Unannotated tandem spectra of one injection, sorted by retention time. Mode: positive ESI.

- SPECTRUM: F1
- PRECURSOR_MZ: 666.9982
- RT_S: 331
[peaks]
> 80.0201=9%
> 192.0959=10%
> 210.9889=10%
> 223.1056=9%
> 261.1541=11%
> 266.1763=11%
> 283.0525=11%
> 287.0697=11%
> 327.1672=10%
> 337.0963=9%
> 429.1747=13%
> 434.8803=12%
> 455.8997=10%
> 468.2436=13%
> 481.5502=10%
> 487.8255=10%
> 513.5266=10%
> 539.9975=13%
> 544.9427=10%
> 602.0714=10%
> 622.0266=100%
> 623.0334=23%
END

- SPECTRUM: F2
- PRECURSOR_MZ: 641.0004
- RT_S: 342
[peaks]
> 103.0521=23%
> 110.0717=18%
> 121.0858=21%
> 171.9763=18%
> 254.9152=25%
> 256.1290=20%
> 261.1028=19%
> 264.0274=22%
> 269.9319=19%
> 296.9880=21%
> 331.2137=19%
> 331.9530=20%
> 338.9565=24%
> 375.4260=19%
> 405.0991=38%
> 409.2384=20%
> 494.6807=18%
> 565.7257=20%
> 582.0295=19%
> 602.0212=100%
> 603.0265=23%
> 621.3919=18%
END

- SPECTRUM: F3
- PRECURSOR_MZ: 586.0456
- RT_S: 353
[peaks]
> 110.0707=17%
> 116.0730=14%
> 129.1038=11%
> 188.8917=12%
> 216.9992=13%
> 235.1245=13%
> 252.9198=15%
> 320.0410=11%
> 339.1213=11%
> 340.2863=11%
> 349.9535=12%
> 376.9875=12%
> 391.9787=12%
> 393.9758=27%
> 398.0489=11%
> 413.9685=12%
> 430.9680=11%
> 488.2473=12%
> 558.0135=100%
> 559.0190=15%
> 559.0482=36%
> 586.0395=16%
END

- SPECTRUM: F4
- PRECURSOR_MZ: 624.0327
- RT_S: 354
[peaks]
> 331.9537=2%
> 393.9690=4%
> 415.9713=2%
> 455.9864=3%
> 475.9927=3%
> 477.9872=5%
> 540.0052=12%
> 558.0152=4%
> 622.0287=100%
> 624.0314=2%
END

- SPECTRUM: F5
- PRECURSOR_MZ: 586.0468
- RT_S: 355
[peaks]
> 158.9638=8%
> 174.0733=7%
> 187.0033=7%
> 196.9810=8%
> 205.0462=8%
> 206.9716=7%
> 222.8861=9%
> 246.8556=8%
> 255.0677=8%
> 284.9756=8%
> 304.1768=7%
> 330.9318=8%
> 367.2104=7%
> 373.8141=7%
> 373.9612=8%
> 437.1136=8%
> 460.1797=7%
> 467.7279=8%
> 475.9859=8%
> 558.0170=100%
> 559.0093=18%
> 586.0433=22%
END

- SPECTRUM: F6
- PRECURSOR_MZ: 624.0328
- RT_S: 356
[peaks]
> 393.9699=3%
> 455.9865=3%
> 475.9930=3%
> 477.9886=4%
> 540.0049=12%
> 558.0147=4%
> 622.0291=100%
> 624.0322=2%
END

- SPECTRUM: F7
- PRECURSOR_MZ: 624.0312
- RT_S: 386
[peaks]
> 393.9696=3%
> 413.9752=2%
> 415.9713=2%
> 455.9870=3%
> 475.9913=3%
> 477.9878=5%
> 540.0046=14%
> 558.0162=4%
> 622.0288=100%
> 624.0308=2%
END

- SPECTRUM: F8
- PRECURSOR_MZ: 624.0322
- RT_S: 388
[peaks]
> 393.9691=3%
> 455.9864=2%
> 475.9915=3%
> 477.9871=5%
> 540.0047=13%
> 558.0151=4%
> 622.0286=100%
> 624.0321=2%
END

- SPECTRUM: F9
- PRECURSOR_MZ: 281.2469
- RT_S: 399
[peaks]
> 91.0539=6%
> 105.0689=7%
> 107.0871=6%
> 121.0289=19%
> 121.1011=10%
> 123.1150=7%
> 127.1150=7%
> 134.0997=7%
> 135.1140=11%
> 140.0712=7%
> 141.1202=6%
> 142.0661=7%
> 143.0843=6%
> 149.0229=100%
> 149.1298=10%
> 150.0279=25%
> 155.0892=11%
> 155.1677=9%
> 163.1480=9%
> 165.1737=7%
> 173.1016=7%
> 221.0204=7%
END

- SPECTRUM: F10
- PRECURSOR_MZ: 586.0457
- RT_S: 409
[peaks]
> 108.0466=7%
> 111.0067=8%
> 149.0924=7%
> 165.0916=8%
> 172.1141=8%
> 200.1146=7%
> 228.2230=7%
> 277.1108=7%
> 288.9278=7%
> 321.2505=10%
> 332.9375=7%
> 351.2516=7%
> 392.9683=8%
> 393.9670=11%
> 413.9834=9%
> 444.1682=7%
> 455.9901=26%
> 475.9899=22%
> 558.0134=100%
> 558.0864=8%
> 559.0120=18%
> 586.0439=56%
END

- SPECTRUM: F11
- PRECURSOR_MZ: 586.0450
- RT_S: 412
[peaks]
> 177.1338=14%
> 189.0882=10%
> 204.9633=14%
> 250.0321=10%
> 283.2061=12%
> 285.9490=10%
> 287.2345=14%
> 301.1393=18%
> 309.2203=12%
> 313.2108=11%
> 328.2500=10%
> 330.2373=13%
> 348.3299=11%
> 393.9698=12%
> 475.9884=16%
> 476.9922=12%
> 495.9920=10%
> 558.0126=100%
> 558.0932=13%
> 558.1718=11%
> 559.0186=14%
> 586.0416=48%
END

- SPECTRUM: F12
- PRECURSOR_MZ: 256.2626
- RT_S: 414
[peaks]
> 89.0788=6%
> 95.0925=7%
> 102.0883=11%
> 106.0764=6%
> 107.0893=7%
> 111.0778=6%
> 128.0511=8%
> 130.1198=10%
> 139.1130=8%
> 142.0778=6%
> 143.0815=7%
> 144.1361=10%
> 149.1265=6%
> 155.0611=6%
> 172.1665=10%
> 173.0936=6%
> 186.1829=6%
> 188.0810=7%
> 196.1168=6%
> 200.1989=7%
> 228.1393=6%
> 256.2624=100%
END

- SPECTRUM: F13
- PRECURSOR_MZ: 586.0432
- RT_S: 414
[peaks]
> 177.1338=8%
> 191.0503=10%
> 225.0424=12%
> 244.9228=9%
> 249.0086=8%
> 277.1379=9%
> 322.2744=9%
> 327.2302=9%
> 349.9563=9%
> 353.1209=9%
> 393.9726=13%
> 411.9790=10%
> 433.9686=9%
> 475.9868=25%
> 493.9927=14%
> 537.9906=10%
> 543.3196=9%
> 558.0112=100%
> 558.1109=9%
> 559.0134=13%
> 560.0135=11%
> 586.0386=35%
END

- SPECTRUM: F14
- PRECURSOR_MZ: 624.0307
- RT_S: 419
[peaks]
> 393.9693=3%
> 455.9849=2%
> 475.9921=3%
> 477.9872=5%
> 540.0040=11%
> 558.0139=4%
> 622.0282=100%
> 624.0319=2%
END

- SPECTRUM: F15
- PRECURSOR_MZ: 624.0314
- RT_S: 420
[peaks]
> 393.9692=4%
> 455.9846=2%
> 475.9904=3%
> 477.9876=5%
> 540.0048=11%
> 558.0137=4%
> 622.0284=100%
> 624.0324=2%
END

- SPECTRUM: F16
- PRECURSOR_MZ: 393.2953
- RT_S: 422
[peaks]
> 121.0332=5%
> 126.0950=5%
> 130.9983=4%
> 134.0979=8%
> 149.0228=100%
> 150.0257=17%
> 150.0577=4%
> 151.9875=5%
> 165.0926=4%
> 167.0334=4%
> 167.0849=5%
> 171.0813=4%
> 211.1465=9%
> 213.0903=5%
> 221.1178=6%
> 253.8689=5%
> 264.7998=6%
> 323.2565=5%
> 324.2650=6%
> 349.1766=5%
> 391.2095=4%
> 393.2971=23%
END

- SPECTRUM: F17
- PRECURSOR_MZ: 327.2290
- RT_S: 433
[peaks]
> 99.0382=10%
> 104.9842=11%
> 124.9861=11%
> 130.0656=12%
> 133.0981=11%
> 158.9642=11%
> 163.1517=10%
> 165.1151=10%
> 187.8742=11%
> 191.1826=11%
> 210.8853=10%
> 215.8969=17%
> 217.1604=12%
> 225.8845=10%
> 230.8580=12%
> 238.8886=10%
> 238.9163=13%
> 267.2154=10%
> 281.1488=10%
> 285.2830=22%
> 325.2098=32%
> 327.2296=100%
END

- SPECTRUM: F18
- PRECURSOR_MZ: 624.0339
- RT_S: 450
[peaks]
> 393.9699=4%
> 455.9858=2%
> 475.9928=4%
> 477.9870=6%
> 540.0052=12%
> 558.0161=4%
> 622.0293=100%
> 624.0324=2%
END

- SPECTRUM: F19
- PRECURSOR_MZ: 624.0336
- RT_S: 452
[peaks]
> 331.9533=3%
> 393.9704=3%
> 413.9751=2%
> 415.9714=2%
> 455.9878=3%
> 475.9930=3%
> 477.9875=6%
> 540.0053=13%
> 558.0164=4%
> 622.0288=100%
END

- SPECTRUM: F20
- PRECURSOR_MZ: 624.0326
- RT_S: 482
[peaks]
> 393.9695=3%
> 455.9854=2%
> 475.9924=3%
> 477.9881=5%
> 540.0046=12%
> 558.0150=4%
> 622.0289=100%
> 624.0323=2%
END

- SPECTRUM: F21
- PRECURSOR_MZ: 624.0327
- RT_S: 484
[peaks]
> 393.9695=4%
> 413.9752=2%
> 455.9851=3%
> 475.9915=3%
> 477.9885=5%
> 540.0044=12%
> 558.0150=4%
> 622.0291=100%
END

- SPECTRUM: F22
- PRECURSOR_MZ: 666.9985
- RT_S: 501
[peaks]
> 129.1050=11%
> 200.1122=10%
> 211.0901=10%
> 211.1449=10%
> 233.1475=11%
> 250.9511=10%
> 312.1111=15%
> 314.1194=10%
> 331.9498=16%
> 348.1894=10%
> 378.7803=10%
> 410.2161=10%
> 417.8400=11%
> 460.7340=10%
> 489.2095=10%
> 492.7992=10%
> 540.0059=19%
> 542.7874=10%
> 602.0155=18%
> 603.0132=13%
> 622.0240=100%
> 623.0332=41%
END

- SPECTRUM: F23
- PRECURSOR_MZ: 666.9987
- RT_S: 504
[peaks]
> 161.0056=8%
> 167.1081=9%
> 173.0781=9%
> 198.1264=9%
> 211.1334=9%
> 212.1050=9%
> 215.1030=9%
> 240.1775=12%
> 257.1289=10%
> 284.0870=9%
> 331.0006=9%
> 385.7173=9%
> 406.8775=8%
> 415.0089=9%
> 492.2832=8%
> 496.8008=8%
> 540.0012=22%
> 562.0159=9%
> 582.0137=11%
> 602.1179=9%
> 622.0258=100%
> 623.0302=16%
END

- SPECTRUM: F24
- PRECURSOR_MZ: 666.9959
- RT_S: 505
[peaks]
> 110.0741=10%
> 120.0795=14%
> 173.1199=9%
> 226.1593=9%
> 254.9241=9%
> 327.8220=9%
> 341.1742=9%
> 353.0802=9%
> 394.7957=9%
> 399.8792=9%
> 460.8351=9%
> 462.0790=10%
> 477.9742=9%
> 541.0106=10%
> 554.2253=9%
> 556.3191=10%
> 570.1170=9%
> 580.3046=9%
> 602.0140=10%
> 622.0268=100%
> 623.0230=24%
> 652.3554=9%
END

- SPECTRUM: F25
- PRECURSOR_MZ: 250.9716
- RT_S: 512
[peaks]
> 102.0537=10%
> 106.9833=8%
> 111.9704=7%
> 112.9696=7%
> 114.9429=10%
> 115.9593=100%
> 117.9954=7%
> 128.9796=7%
> 132.9238=9%
> 133.9698=34%
> 147.0296=7%
> 150.9430=8%
> 152.9473=17%
> 156.0753=7%
> 160.0059=7%
> 161.0611=7%
> 162.9384=9%
> 163.0297=7%
> 168.9193=7%
> 183.1498=7%
> 227.0989=8%
> 234.1380=8%
END

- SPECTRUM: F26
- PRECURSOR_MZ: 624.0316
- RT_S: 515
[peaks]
> 393.9692=3%
> 413.9755=2%
> 475.9920=3%
> 477.9879=5%
> 540.0046=11%
> 558.0140=4%
> 622.0291=100%
END

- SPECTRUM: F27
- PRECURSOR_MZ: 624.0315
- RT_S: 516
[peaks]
> 393.9698=3%
> 413.9746=2%
> 455.9859=3%
> 475.9915=3%
> 477.9873=5%
> 540.0042=10%
> 558.0146=4%
> 622.0285=100%
END

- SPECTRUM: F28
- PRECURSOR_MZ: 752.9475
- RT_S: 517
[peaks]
> 157.0627=20%
> 244.1273=17%
> 278.1481=19%
> 280.1474=17%
> 295.1378=17%
> 415.9650=17%
> 441.9726=18%
> 517.4667=18%
> 521.1448=18%
> 540.0010=66%
> 554.1739=17%
> 562.8974=26%
> 602.0237=57%
> 631.7911=18%
> 644.0066=23%
> 674.5443=19%
> 676.0215=19%
> 705.9891=35%
> 709.9297=46%
> 711.9351=42%
> 727.9579=19%
> 729.9301=100%
END

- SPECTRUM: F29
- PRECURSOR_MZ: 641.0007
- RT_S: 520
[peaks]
> 116.0687=31%
> 214.1158=26%
> 216.8615=35%
> 235.1122=24%
> 235.9328=29%
> 240.9604=27%
> 274.8263=38%
> 279.9676=30%
> 298.1160=25%
> 311.2056=36%
> 376.8638=24%
> 431.1122=25%
> 449.7749=29%
> 455.0810=25%
> 518.0098=29%
> 539.0214=25%
> 542.0047=30%
> 562.0109=26%
> 579.2657=24%
> 602.0142=100%
> 603.0241=66%
> 608.8110=24%
END

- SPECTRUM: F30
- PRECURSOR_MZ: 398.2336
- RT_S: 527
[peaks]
> 113.9649=17%
> 115.9593=100%
> 125.9912=10%
> 133.9698=29%
> 157.9672=8%
> 220.8624=9%
> 245.9350=8%
> 267.9356=12%
> 289.9431=8%
> 290.9268=8%
> 295.9780=10%
> 311.9475=13%
> 313.9509=9%
> 316.9839=9%
> 331.9557=17%
> 332.9399=8%
> 351.9627=12%
> 353.9584=9%
> 371.9637=9%
> 373.9660=18%
> 375.9635=8%
> 376.9463=8%
END

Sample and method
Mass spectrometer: maXis
Run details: run type: blank
Dataset: Cave Bacteria Metabolic Profiling
Repository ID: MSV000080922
